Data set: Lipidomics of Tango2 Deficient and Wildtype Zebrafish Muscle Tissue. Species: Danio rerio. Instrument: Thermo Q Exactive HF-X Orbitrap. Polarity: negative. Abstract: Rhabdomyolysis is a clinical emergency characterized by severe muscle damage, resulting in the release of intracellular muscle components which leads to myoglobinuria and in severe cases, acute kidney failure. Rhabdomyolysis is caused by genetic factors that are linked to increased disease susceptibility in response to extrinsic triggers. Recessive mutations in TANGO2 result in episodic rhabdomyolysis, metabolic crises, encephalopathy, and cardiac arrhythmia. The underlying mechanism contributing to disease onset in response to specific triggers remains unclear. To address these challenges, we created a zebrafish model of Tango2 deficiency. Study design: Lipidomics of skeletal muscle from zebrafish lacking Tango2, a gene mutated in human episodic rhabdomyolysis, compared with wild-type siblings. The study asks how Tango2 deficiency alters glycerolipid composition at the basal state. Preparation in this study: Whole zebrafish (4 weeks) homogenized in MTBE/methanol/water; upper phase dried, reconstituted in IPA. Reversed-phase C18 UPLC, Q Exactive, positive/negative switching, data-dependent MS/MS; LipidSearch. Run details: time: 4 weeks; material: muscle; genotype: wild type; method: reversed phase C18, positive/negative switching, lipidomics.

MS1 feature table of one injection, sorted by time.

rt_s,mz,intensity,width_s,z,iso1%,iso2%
706,715.700,3.1e5,12,-,-,-
706,1578.247,2.8e5,16,-,-,-
708,805.596,2.3e6,7,-,-,-
708,849.674,2.2e6,6,1,46,-
708,772.637,1.4e6,8,1,37,-
708,610.582,1.4e6,9,-,-,-
708,823.611,1.4e6,12,-,-,-
708,898.659,8.3e5,9,1,82,-
708,656.585,7.1e5,8,-,-,-
708,717.563,6.1e5,23,-,-,-
708,723.582,5.8e5,27,1,49,-
709,826.601,3.0e6,8,1,50,-
709,878.651,3.0e6,8,1,85,51
709,934.658,3.0e6,7,1,47,-
709,888.681,1.9e6,8,1,61,-
709,829.609,1.2e6,9,-,-,-
709,905.671,8.5e5,10,-,-,-
709,868.653,5.4e5,5,-,-,-
709,891.596,4.2e5,5,-,-,-
709,878.601,4.0e5,14,-,-,-
709,839.646,3.5e5,13,-,-,-
710,1570.230,1.8e6,7,1,88,-
710,792.616,1.8e6,5,1,56,-
710,869.681,1.4e6,7,-,-,-
710,732.595,1.2e6,5,1,35,-
710,349.275,1.1e6,8,-,-,-
710,874.639,1.0e6,7,-,-,-
710,1569.241,9.3e5,5,-,-,-
710,790.580,9.2e5,7,1,59,-
710,983.526,9.0e5,7,-,-,-
710,809.606,7.4e5,8,-,-,-
710,988.708,5.5e5,5,-,-,-
710,855.552,5.5e5,5,-,-,-
710,895.137,2.6e5,12,-,-,-
712,864.578,2.5e6,7,1,82,30
712,803.593,2.5e6,5,-,-,-
712,624.560,1.9e6,8,1,40,-
712,745.711,1.9e6,9,1,57,-
712,578.554,1.5e6,7,1,53,-
712,1614.259,1.2e6,5,1,96,-
712,848.600,1.1e6,5,1,70,-
712,828.660,1.0e6,5,-,-,-
712,747.725,9.8e5,13,1,42,-
712,709.565,6.5e5,28,-,-,-
712,854.553,6.0e5,7,-,-,-
712,614.531,5.3e5,10,-,-,-
712,1183.723,5.1e5,21,-,-,-
712,906.555,4.6e5,13,-,-,-
712,941.523,4.6e5,8,-,-,-
712,942.524,4.4e5,8,-,-,-
712,531.800,3.1e5,22,-,-,-
712,1075.080,2.8e5,8,-,-,-
712,481.010,2.6e5,18,-,-,-
713,942.676,2.0e6,7,1,56,-
713,647.637,1.5e6,8,1,41,20
713,768.641,1.2e6,5,-,-,-
713,777.738,9.8e5,8,1,53,-
713,763.723,8.5e5,11,1,62,-
713,1132.798,6.8e5,9,-,-,-
713,872.687,6.3e5,7,-,-,-
713,838.639,5.6e5,17,-,-,-
713,869.573,5.5e5,12,-,-,-
713,905.549,4.7e5,10,-,-,-
713,820.751,4.5e5,7,-,-,-
713,930.651,4.3e5,9,-,-,-
713,910.145,3.8e5,17,-,-,-
713,819.748,3.7e5,9,-,-,-
713,299.920,2.6e5,16,-,-,-
713,367.035,2.3e5,9,-,-,-
713,815.793,2.2e5,12,-,-,-
714,889.707,1.8e6,5,-,-,-
714,804.377,1.6e6,5,-,-,-
714,806.373,1.4e6,5,-,-,-
714,827.684,8.7e5,7,-,-,-
714,789.737,5.7e5,20,1,54,-
714,1014.721,5.0e5,5,-,-,-
714,325.185,4.9e5,30,-,-,-
714,565.559,4.6e5,9,-,-,-
714,257.819,3.9e5,16,-,-,-
714,763.611,3.5e5,7,-,-,-
714,387.025,3.3e5,21,-,-,-
714,440.997,2.6e5,17,-,-,-
716,799.605,2.5e6,12,-,-,-
716,829.685,1.7e6,7,-,-,-
716,1263.835,1.2e6,5,1,83,-
716,640.591,8.8e5,12,1,60,-
716,794.654,8.4e5,8,-,-,-
716,840.661,6.7e5,9,-,-,-
716,826.562,5.7e5,42,-,-,-
716,479.485,4.8e5,22,-,-,-
716,728.344,4.4e5,11,-,-,-
716,219.846,4.4e5,13,-,-,-
716,829.769,3.6e5,5,-,-,-
716,753.544,3.2e5,8,-,-,-
716,663.633,3.1e5,11,-,-,-
716,255.823,3.0e5,5,-,-,-
716,344.998,2.5e5,15,-,-,-
717,756.356,2.8e6,7,1,43,36
717,819.668,2.6e6,5,1,57,-
717,754.360,2.4e6,8,1,47,-
